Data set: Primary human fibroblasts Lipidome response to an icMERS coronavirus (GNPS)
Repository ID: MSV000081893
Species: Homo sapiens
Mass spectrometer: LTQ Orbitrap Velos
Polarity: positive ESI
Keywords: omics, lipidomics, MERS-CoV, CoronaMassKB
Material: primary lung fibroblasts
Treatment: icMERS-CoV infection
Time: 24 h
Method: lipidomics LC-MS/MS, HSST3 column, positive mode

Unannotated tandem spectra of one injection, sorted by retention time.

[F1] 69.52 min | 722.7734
over 50%: m/z 705.7932
15 to 50%: m/z 687.8712 704.8625
4 to 15%: m/z 647.8804 662.7023 669.8296 703.8829
up to 4%: m/z 646.8047 663.6956 686.8444

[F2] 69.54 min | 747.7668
over 50%: m/z 184.0726
4 to 15%: m/z 109.1007 123.1164 124.9993 185.0761
up to 4%: m/z 95.0852 97.1012 111.1167 121.1010 729.7639

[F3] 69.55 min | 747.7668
over 50%: m/z 606.7093 729.8723
15 to 50%: m/z 184.1565 730.8026
4 to 15%: m/z 605.7240 687.8466 711.9382 715.9320
up to 4%: m/z 701.8787 705.9604

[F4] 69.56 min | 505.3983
over 50%: m/z 487.4953
4 to 15%: m/z 151.1175 281.2203 309.2969 447.4696 488.3844
up to 4%: m/z 283.1825 319.3926 407.3924 469.5197

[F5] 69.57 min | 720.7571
over 50%: m/z 184.0727
4 to 15%: m/z 702.7474
up to 4%: m/z 95.0855 97.1007 109.1010 111.1166 123.1160 155.1189 365.3737 579.5220

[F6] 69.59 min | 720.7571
over 50%: m/z 703.8484
15 to 50%: m/z 685.8438 702.9899
4 to 15%: m/z 184.1097 325.3525 367.3141 479.4713 579.6927 660.6676 702.0033

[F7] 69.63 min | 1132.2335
over 50%: m/z 552.6051 580.6365
15 to 50%: m/z 296.3303
4 to 15%: m/z 324.3609 352.3954 534.5997 562.6214
up to 4%: m/z 145.0033 566.6202 811.6190

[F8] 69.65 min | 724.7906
over 50%: m/z 706.9120
15 to 50%: m/z 689.8552
4 to 15%: m/z 364.3364 688.9353 705.9435 707.8080
up to 4%: m/z 361.3737 593.7905 607.7917 666.7101

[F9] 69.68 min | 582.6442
over 50%: m/z 582.6405
15 to 50%: m/z 564.0267
up to 4%: m/z 352.6578 353.7009

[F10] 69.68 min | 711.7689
over 50%: m/z 580.6376
15 to 50%: m/z 132.1380 581.6412
up to 4%: m/z 562.6281

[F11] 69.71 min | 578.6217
over 50%: m/z 560.7785
15 to 50%: m/z 561.7164
4 to 15%: m/z 298.3368 559.8162

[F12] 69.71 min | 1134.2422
over 50%: m/z 552.6060 553.6091 581.6401 582.6432
15 to 50%: m/z 296.3302 297.3334 554.6124 580.6370
4 to 15%: m/z 324.3613 535.5966

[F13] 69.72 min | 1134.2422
over 50%: m/z 553.7566 581.7693 582.7131
15 to 50%: m/z 552.7811 554.6948 580.8167
up to 4%: m/z 555.3969 583.4916

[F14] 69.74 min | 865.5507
over 50%: m/z 473.5251 491.5405
15 to 50%: m/z 806.7729 847.9592
4 to 15%: m/z 339.9904 552.7262 808.7849 809.8297 847.0844 848.6868

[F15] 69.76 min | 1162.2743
over 50%: m/z 581.6403 582.6436
15 to 50%: m/z 580.6372
up to 4%: m/z 296.3301 297.3329 324.3614 325.3648 563.6285 564.6345

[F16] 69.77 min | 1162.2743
over 50%: m/z 580.8937 581.7731
15 to 50%: m/z 582.6866
up to 4%: m/z 583.5251

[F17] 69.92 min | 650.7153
over 50%: m/z 633.8031
15 to 50%: m/z 295.3262 323.3738 633.0058
4 to 15%: m/z 356.4338 632.1210
up to 4%: m/z 139.1373 153.1019 370.4086 398.4672

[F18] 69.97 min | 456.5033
over 50%: m/z 301.3280 302.3315
15 to 50%: m/z 300.3244
4 to 15%: m/z 329.3580 330.3647 340.3822
up to 4%: m/z 110.1464 186.2029 311.3491 312.3518

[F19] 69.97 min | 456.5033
over 50%: m/z 301.3468 302.3173
15 to 50%: m/z 300.3389
4 to 15%: m/z 302.9839 330.3791
up to 4%: m/z 329.3900

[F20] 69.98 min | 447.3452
over 50%: m/z 141.1169 289.0944
15 to 50%: m/z 307.1900
4 to 15%: m/z 85.1056 99.1040 429.4431 431.1683
up to 4%: m/z 149.0043 287.3365 430.2520

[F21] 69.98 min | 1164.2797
over 50%: m/z 581.6401 582.6432 583.6466
15 to 50%: m/z 580.6367 584.6487
up to 4%: m/z 297.3334 325.3659 563.6312 564.6321 565.6370

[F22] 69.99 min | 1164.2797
over 50%: m/z 581.8057 582.7657 583.7194
15 to 50%: m/z 580.7714 584.7164

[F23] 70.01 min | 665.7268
over 50%: m/z 609.5468 647.8499 648.8130
15 to 50%: m/z 171.1459 227.2039 245.2062 300.3401 608.6317 630.7715 646.9891

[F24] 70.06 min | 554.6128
over 50%: m/z 554.6130
15 to 50%: m/z 296.3307 297.3340
4 to 15%: m/z 298.3372 535.5995 536.6031
up to 4%: m/z 300.3253 301.3286

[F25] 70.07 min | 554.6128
over 50%: m/z 535.8775
4 to 15%: m/z 536.8013

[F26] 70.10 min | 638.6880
over 50%: m/z 620.7136
15 to 50%: m/z 356.3958 357.3906 442.4818 550.6789 582.4503 619.8930 621.6346
4 to 15%: m/z 283.3028 358.4134

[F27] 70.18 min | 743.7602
over 50%: m/z 725.8989
4 to 15%: m/z 309.3044 351.3357 379.3677 393.4245 407.4055 421.4405 435.4970 685.8610 707.8950

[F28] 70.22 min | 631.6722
over 50%: m/z 613.6926
4 to 15%: m/z 379.3983 393.4367 421.4961 435.4769 477.5589 505.5941 519.5998 547.7219 561.6594

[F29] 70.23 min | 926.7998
over 50%: m/z 909.9362
15 to 50%: m/z 579.6367 627.6569 909.0406
4 to 15%: m/z 577.6528 578.6499 599.6173 626.6671 652.6707 653.6777

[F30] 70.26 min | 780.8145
over 50%: m/z 762.9373
15 to 50%: m/z 389.3469 392.3285 639.8011 715.9829 721.7704 727.7805 745.7573 762.1757 763.8348

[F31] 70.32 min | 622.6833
over 50%: m/z 300.3317 356.4094
15 to 50%: m/z 298.3036 323.3468 338.3859 354.3970 604.7125 605.7095
4 to 15%: m/z 267.2825 282.3219

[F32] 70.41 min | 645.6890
over 50%: m/z 627.7371
15 to 50%: m/z 505.5848 519.6206
4 to 15%: m/z 379.4637 393.4677 435.5063 533.6293 547.7234 561.7053 589.7391

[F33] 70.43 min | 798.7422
over 50%: m/z 524.6100 525.6052 553.6112
15 to 50%: m/z 523.5920 552.6315
4 to 15%: m/z 496.5228 497.5642 551.6152 780.8999 781.8940

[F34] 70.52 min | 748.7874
over 50%: m/z 184.0726
4 to 15%: m/z 674.7548
up to 4%: m/z 95.0854 97.1007 109.1008 123.1162 124.9994 185.0768 385.2728 730.7791

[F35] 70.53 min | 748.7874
over 50%: m/z 713.8457
15 to 50%: m/z 731.8470
4 to 15%: m/z 184.0180 364.1924 674.8413 695.9116 730.9072
up to 4%: m/z 385.3063 607.7085 712.7083

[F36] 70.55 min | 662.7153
over 50%: m/z 284.2791 340.3837 356.4211 645.8055
15 to 50%: m/z 644.8204
4 to 15%: m/z 627.7601 632.8328 643.8011
up to 4%: m/z 604.7158 631.8264

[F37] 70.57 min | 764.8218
over 50%: m/z 746.9275 747.8850
15 to 50%: m/z 623.5799 729.9160
4 to 15%: m/z 378.4208 689.0129 689.9196 711.9705 728.8575 745.9279

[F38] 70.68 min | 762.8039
over 50%: m/z 184.0726
4 to 15%: m/z 185.0761
up to 4%: m/z 124.9996 186.0768

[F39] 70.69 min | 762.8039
over 50%: m/z 184.0654 744.8771 745.9519
15 to 50%: m/z 577.6522 727.8994
4 to 15%: m/z 185.1281 649.9504 689.0049 702.8225 726.9664

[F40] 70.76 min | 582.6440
over 50%: m/z 563.9019
4 to 15%: m/z 564.8359

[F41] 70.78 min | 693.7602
over 50%: m/z 676.8497
15 to 50%: m/z 675.9633
4 to 15%: m/z 647.8543 674.9068
up to 4%: m/z 153.1407 203.1403 370.4462 633.8376 635.7798 658.8074

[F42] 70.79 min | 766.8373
over 50%: m/z 748.9010
15 to 50%: m/z 749.6833
4 to 15%: m/z 625.6548 711.8064 730.9386 731.8837
up to 4%: m/z 706.6594 707.6420 708.7080 747.8757

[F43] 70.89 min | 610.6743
over 50%: m/z 591.9880
4 to 15%: m/z 352.6649 592.9339

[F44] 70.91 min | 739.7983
over 50%: m/z 608.6680
15 to 50%: m/z 132.1380 609.6724
up to 4%: m/z 175.1114 296.3304 352.3930 590.6575

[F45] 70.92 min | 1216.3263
over 50%: m/z 608.6678
4 to 15%: m/z 296.3303 352.3924 590.6571
up to 4%: m/z 300.3233 356.3892

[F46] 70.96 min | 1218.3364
over 50%: m/z 609.6721 610.6757
15 to 50%: m/z 608.6685
up to 4%: m/z 296.3306 297.3340 352.3925 353.3958 590.6592 591.6626 611.6790

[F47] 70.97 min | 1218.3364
over 50%: m/z 608.9810 609.8536
15 to 50%: m/z 610.7521
up to 4%: m/z 611.5809

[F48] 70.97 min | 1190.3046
over 50%: m/z 580.6371 581.6402 609.6712 610.6747
15 to 50%: m/z 582.6434 608.6676
up to 4%: m/z 296.3301 297.3341 352.3924 563.6318

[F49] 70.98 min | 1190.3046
over 50%: m/z 581.8000 609.7994
15 to 50%: m/z 580.8204 582.7549 608.8278 610.7692
up to 4%: m/z 563.8074 583.5033 611.5353

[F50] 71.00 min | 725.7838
over 50%: m/z 608.6683
4 to 15%: m/z 118.1225 594.6542 609.6730
up to 4%: m/z 132.1381 296.3307 352.3931 580.6385 590.6591 595.6588

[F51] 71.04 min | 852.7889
over 50%: m/z 552.6537 553.6260 578.6562 579.6272
15 to 50%: m/z 551.6460 577.6674 835.9225
4 to 15%: m/z 550.6338 580.6022 607.6924

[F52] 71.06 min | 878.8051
over 50%: m/z 578.6338 579.6099
15 to 50%: m/z 577.6867 604.6377 605.6382 861.9192
4 to 15%: m/z 603.6748 606.6292 607.6550 861.1907

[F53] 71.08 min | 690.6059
over 50%: m/z 95.0855 97.1009 109.1011 111.1163 123.1164 184.0732 284.2941 366.3729 672.7026
15 to 50%: m/z 340.3552

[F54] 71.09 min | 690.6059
over 50%: m/z 370.4406 371.4103 672.8699 673.7938
15 to 50%: m/z 369.4060 671.8701
4 to 15%: m/z 632.8780 654.7999 655.9134 661.9286

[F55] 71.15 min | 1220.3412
over 50%: m/z 609.6713 610.6748 611.6781
15 to 50%: m/z 608.6677
4 to 15%: m/z 612.6814
up to 4%: m/z 296.3285 297.3340 352.3900 353.3974 592.6649

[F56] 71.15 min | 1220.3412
over 50%: m/z 609.8276 610.7909 611.7806
15 to 50%: m/z 608.8649 612.7728

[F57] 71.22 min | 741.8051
over 50%: m/z 610.6749
15 to 50%: m/z 132.1379 609.6710
4 to 15%: m/z 133.1413 139.0386 167.0699 608.6687 713.6757
up to 4%: m/z 97.1013 111.1170

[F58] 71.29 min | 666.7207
over 50%: m/z 356.3880 357.3906
15 to 50%: m/z 282.3157 311.2935 338.3752 353.3965 358.3937 536.6060 592.6319 648.7241

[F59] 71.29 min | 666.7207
over 50%: m/z 610.6135 648.7659 649.7332
15 to 50%: m/z 480.5555 608.5814 631.7038 648.0571
4 to 15%: m/z 311.3394 606.5187 609.5584

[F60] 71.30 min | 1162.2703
over 50%: m/z 553.6093 609.6717 610.6752
15 to 50%: m/z 296.3304 297.3340 552.6064 554.6126 608.6680
4 to 15%: m/z 352.3931 353.3958

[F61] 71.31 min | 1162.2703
over 50%: m/z 553.7473 609.8168 610.7835
15 to 50%: m/z 552.7504 554.7206 608.8424
4 to 15%: m/z 581.8313
up to 4%: m/z 580.7659 582.7626 1162.2549

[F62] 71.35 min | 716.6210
over 50%: m/z 370.3922 371.4062
15 to 50%: m/z 369.3913 698.8677 699.7849
4 to 15%: m/z 575.6311 697.9238
up to 4%: m/z 658.9181 681.9480 684.7117

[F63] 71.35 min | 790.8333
over 50%: m/z 184.0727
15 to 50%: m/z 185.0762
4 to 15%: m/z 123.1166 186.0767 716.7969
up to 4%: m/z 95.0852 97.1011 109.1009 111.1165 124.9998

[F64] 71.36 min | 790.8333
over 50%: m/z 755.9764
15 to 50%: m/z 605.6586 773.9438
4 to 15%: m/z 184.0928 716.9681 737.9513 755.0093 772.9801
up to 4%: m/z 649.6762 772.0726

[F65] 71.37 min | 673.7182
over 50%: m/z 655.8583
4 to 15%: m/z 407.4782 463.6784 505.6763 519.6951 547.7282 561.7090 589.8523 603.8165 617.8394

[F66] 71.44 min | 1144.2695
over 50%: m/z 891.8879 1126.2758
15 to 50%: m/z 868.1261 878.8535 892.7134 1084.1995 1088.2874 1112.1743 1114.5081 1127.2961

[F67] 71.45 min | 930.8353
over 50%: m/z 913.9894
15 to 50%: m/z 606.7102 628.7104 629.7018 630.7090 631.7065 913.0323
4 to 15%: m/z 607.7153 657.7355 895.9845

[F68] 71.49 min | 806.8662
over 50%: m/z 184.0726 806.8744
4 to 15%: m/z 185.0770 217.1214 437.1427 438.1458 640.6727 788.8569
up to 4%: m/z 186.0755 534.5957

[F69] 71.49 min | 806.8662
over 50%: m/z 788.9314 790.0272
15 to 50%: m/z 184.0794 437.3375 438.2169 640.7774 772.0651
4 to 15%: m/z 746.7297 751.8735 753.9915

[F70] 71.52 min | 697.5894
over 50%: m/z 580.7582
15 to 50%: m/z 369.4004 409.3870 421.4105 435.4247 475.4763 489.4940 503.5005 679.7648
4 to 15%: m/z 463.4656

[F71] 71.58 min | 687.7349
over 50%: m/z 669.8579
4 to 15%: m/z 421.5154 432.2641 463.5582 491.7252 505.6782 519.6917 561.7626 589.8087 660.8499

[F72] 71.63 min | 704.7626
over 50%: m/z 340.3695 686.8304 687.8423
15 to 50%: m/z 284.3000 380.4401
4 to 15%: m/z 184.0939 646.8078 668.8618 669.8167 685.8956

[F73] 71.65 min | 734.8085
over 50%: m/z 717.8793
15 to 50%: m/z 715.9773 717.0356
4 to 15%: m/z 184.0042 536.7265
up to 4%: m/z 300.3596 356.3911 367.0921 674.5092 699.8820

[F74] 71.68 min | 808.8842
over 50%: m/z 184.0726
4 to 15%: m/z 201.1265 246.1842
up to 4%: m/z 106.8901 124.9993 163.1447 202.1300 204.1373 625.5060

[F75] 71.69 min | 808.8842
over 50%: m/z 790.9281
15 to 50%: m/z 183.9729
4 to 15%: m/z 537.6398 749.6493 753.7797 773.0085 773.9658 778.8485 791.9269
up to 4%: m/z 752.9608

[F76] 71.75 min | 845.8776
over 50%: m/z 827.9768
15 to 50%: m/z 828.9572
4 to 15%: m/z 184.0969 561.6602 593.3872 785.6229 809.9714 810.9320 814.0631 817.8236

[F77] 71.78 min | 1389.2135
over 50%: m/z 782.2428 785.7302 1372.5031
15 to 50%: m/z 755.7709 766.9089 767.8702 782.9689 1354.5863 1358.5310 1371.6271

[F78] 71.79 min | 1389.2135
over 50%: m/z 1371.5906
15 to 50%: m/z 752.9768 754.5773 762.9614 764.9595 778.7684 780.0457 1324.3467 1329.8536 1370.7731

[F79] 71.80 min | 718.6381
over 50%: m/z 370.4099 371.4168
15 to 50%: m/z 369.4435 577.6466 700.8486 701.7919
4 to 15%: m/z 284.2923 351.2961 683.8647 699.8478

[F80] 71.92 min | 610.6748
over 50%: m/z 591.9597
4 to 15%: m/z 592.8704

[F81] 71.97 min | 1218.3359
over 50%: m/z 609.8146
15 to 50%: m/z 608.8630 610.7395
up to 4%: m/z 591.8225 611.5410

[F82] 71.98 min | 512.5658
over 50%: m/z 357.3910 358.3940
15 to 50%: m/z 356.3876
up to 4%: m/z 161.8890 256.2618 339.3839 340.3834 384.0455 388.4374 502.7276

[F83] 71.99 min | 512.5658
over 50%: m/z 358.4273
up to 4%: m/z 359.3130 512.5714

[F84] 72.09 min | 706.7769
over 50%: m/z 689.8936
15 to 50%: m/z 688.3553 689.1044
4 to 15%: m/z 184.0381 338.3998 426.4886 646.8494
up to 4%: m/z 323.4014 328.3446 580.5992

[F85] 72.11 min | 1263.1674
over 50%: m/z 652.6315 653.7252 1246.2986
15 to 50%: m/z 636.7267 639.7302 680.6942 1204.6892 1218.2144 1228.3214
4 to 15%: m/z 627.7777

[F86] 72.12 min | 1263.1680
over 50%: m/z 638.6281 652.7235 1245.6086
15 to 50%: m/z 624.6940 636.7896 654.7161 658.7089 680.7827 1244.9226
4 to 15%: m/z 1189.3370

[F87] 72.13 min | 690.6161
over 50%: m/z 369.4009 672.7817 673.7512
15 to 50%: m/z 350.4045 351.3777
4 to 15%: m/z 646.8702 659.9467 660.8926 662.8434 671.8353

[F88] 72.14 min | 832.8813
over 50%: m/z 797.9935
15 to 50%: m/z 815.0956 815.9952
4 to 15%: m/z 355.0920 759.0942 780.1031 797.1953
up to 4%: m/z 548.7484 800.9729 814.3864

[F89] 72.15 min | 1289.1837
over 50%: m/z 680.6964 681.7495 1272.4061
15 to 50%: m/z 652.6910 653.7617 666.4854 667.7053 1230.3049 1232.5287 1254.5668

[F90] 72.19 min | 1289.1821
over 50%: m/z 652.7260 680.8544
15 to 50%: m/z 653.7137 678.8083 679.8208 706.7450 1271.1992 1272.2526
4 to 15%: m/z 683.8611 981.2439

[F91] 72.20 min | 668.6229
over 50%: m/z 95.0854 283.2611 311.2951
15 to 50%: m/z 109.1378 250.1329 271.7167 277.2595 321.1837 374.1198 411.9949

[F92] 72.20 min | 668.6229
over 50%: m/z 370.4018 371.3795
15 to 50%: m/z 369.4440 650.6254
4 to 15%: m/z 578.7599 633.6393 651.7150
up to 4%: m/z 610.5881 632.5505 639.6715

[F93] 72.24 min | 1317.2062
over 50%: m/z 680.7059
15 to 50%: m/z 706.8473 708.7909 736.7817 1299.4948
4 to 15%: m/z 681.7554 692.8273 694.8299 709.5565 734.8234

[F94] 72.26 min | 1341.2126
over 50%: m/z 734.8228 736.8710 764.8252
15 to 50%: m/z 706.8434 737.8091 738.8263 765.8265 1309.4038 1323.0278 1323.8521

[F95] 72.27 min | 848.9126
over 50%: m/z 549.5774 575.6106 577.5414 831.9994
15 to 50%: m/z 551.5558 813.9807 831.0397
4 to 15%: m/z 603.5854 796.0001 830.4005

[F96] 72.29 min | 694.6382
over 50%: m/z 370.4049 371.4277 677.8942
15 to 50%: m/z 369.3990 676.8213
4 to 15%: m/z 327.3403 566.7485 576.7477 630.9769 675.8915

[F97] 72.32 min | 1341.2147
over 50%: m/z 736.7684
15 to 50%: m/z 708.8558
4 to 15%: m/z 706.8273 709.7394 734.8583 735.9338 737.5713 738.7739 1325.3242 1326.2070

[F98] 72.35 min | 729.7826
over 50%: m/z 711.9022
15 to 50%: m/z 702.9384
4 to 15%: m/z 505.7169 533.6188 547.6297 561.7067 589.6915 603.7426 645.8706 673.8380

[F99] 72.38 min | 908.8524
over 50%: m/z 606.7065 607.6801
15 to 50%: m/z 579.6783 605.7125 608.6736 609.6790 634.6952 635.7075
4 to 15%: m/z 578.6737 891.9608

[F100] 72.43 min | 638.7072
over 50%: m/z 620.1299
4 to 15%: m/z 324.7142 325.7397 352.7417 353.7657
up to 4%: m/z 381.7745 621.1807

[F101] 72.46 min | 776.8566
over 50%: m/z 759.9176
15 to 50%: m/z 759.0941
4 to 15%: m/z 758.1979
up to 4%: m/z 183.1271 184.0833 197.1293 370.4426 392.3085 520.7489 650.8345

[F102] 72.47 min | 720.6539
over 50%: m/z 184.0726
15 to 50%: m/z 300.3255
4 to 15%: m/z 97.1009 298.3118 338.3771 351.2313 352.2333 356.3864 369.3501 590.6268

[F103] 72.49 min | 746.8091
over 50%: m/z 605.6309 728.7799 729.8522
15 to 50%: m/z 184.0293
4 to 15%: m/z 340.3951 370.4094 710.9155 711.8838 716.8652 717.9882

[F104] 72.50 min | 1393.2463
over 50%: m/z 767.8981 790.8354 1334.4517 1376.5658
15 to 50%: m/z 766.8222 782.9240 783.8602 791.9618 1375.6033 1377.4587

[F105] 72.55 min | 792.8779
over 50%: m/z 792.8781
15 to 50%: m/z 535.5989 536.6026
4 to 15%: m/z 296.3305 297.3339 534.5958 773.8643 774.8684
up to 4%: m/z 539.5933 563.6296

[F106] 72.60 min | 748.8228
over 50%: m/z 184.0725 748.8251
15 to 50%: m/z 300.3250 356.3872
4 to 15%: m/z 272.2935
up to 4%: m/z 97.1011 185.0762 328.3545 385.2724 730.8140

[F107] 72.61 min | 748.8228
over 50%: m/z 381.3331 731.8972
15 to 50%: m/z 730.8226
4 to 15%: m/z 184.0997 364.2961 382.0890 385.4079 607.5992 713.9678
up to 4%: m/z 688.9399

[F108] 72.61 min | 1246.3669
over 50%: m/z 608.6680 609.6715 637.7033 638.7065
15 to 50%: m/z 610.6750 636.6991
4 to 15%: m/z 352.3921
up to 4%: m/z 296.3299 324.3613 353.3958

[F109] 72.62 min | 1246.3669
over 50%: m/z 609.8365 636.9141 637.8618 638.8275
15 to 50%: m/z 608.8690 610.8054
up to 4%: m/z 591.8724 611.4390 619.8576 639.7927

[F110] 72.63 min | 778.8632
over 50%: m/z 761.9703
15 to 50%: m/z 761.0717
4 to 15%: m/z 392.3777 743.9008 760.2020
up to 4%: m/z 370.4503 387.3547 637.7816 718.8038 742.8915

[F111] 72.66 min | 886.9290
over 50%: m/z 869.0178 870.0300
15 to 50%: m/z 830.9668 852.0601 855.0490
4 to 15%: m/z 562.6886 602.8186 618.6837 826.8344 851.2665

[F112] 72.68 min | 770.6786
over 50%: m/z 369.4197
15 to 50%: m/z 637.8451 638.8569 639.8528 753.0142 753.8077
4 to 15%: m/z 629.7527 751.8988
up to 4%: m/z 370.3712 636.9838

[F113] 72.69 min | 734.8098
over 50%: m/z 717.8947
15 to 50%: m/z 716.9934
4 to 15%: m/z 184.0566 356.4202
up to 4%: m/z 338.4037 674.8086 688.8918 699.8400 715.9860 718.7551

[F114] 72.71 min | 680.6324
over 50%: m/z 356.3877 357.3906 492.5475
15 to 50%: m/z 282.3152 296.3303 338.3766 356.3061 520.5795 582.5941 590.6558

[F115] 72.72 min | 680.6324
over 50%: m/z 492.6507 590.7446 662.7253
15 to 50%: m/z 338.3742 339.3755 356.3972 357.4320 369.3877 520.6934 663.6528

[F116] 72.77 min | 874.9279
over 50%: m/z 184.0725
4 to 15%: m/z 95.0852 109.1005 123.1164 185.0762 186.0764 575.5014 601.5156 856.9162
up to 4%: m/z 111.1161

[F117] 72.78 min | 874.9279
over 50%: m/z 840.0524
15 to 50%: m/z 856.9719 858.0229
4 to 15%: m/z 575.6899 577.6595 601.7413 801.0474 822.0980 839.1989
up to 4%: m/z 603.6714

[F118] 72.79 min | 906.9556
over 50%: m/z 605.6790
15 to 50%: m/z 607.6753 633.7151
4 to 15%: m/z 577.6580 579.6730 604.7095 606.6627 635.7279 889.0992 890.0168
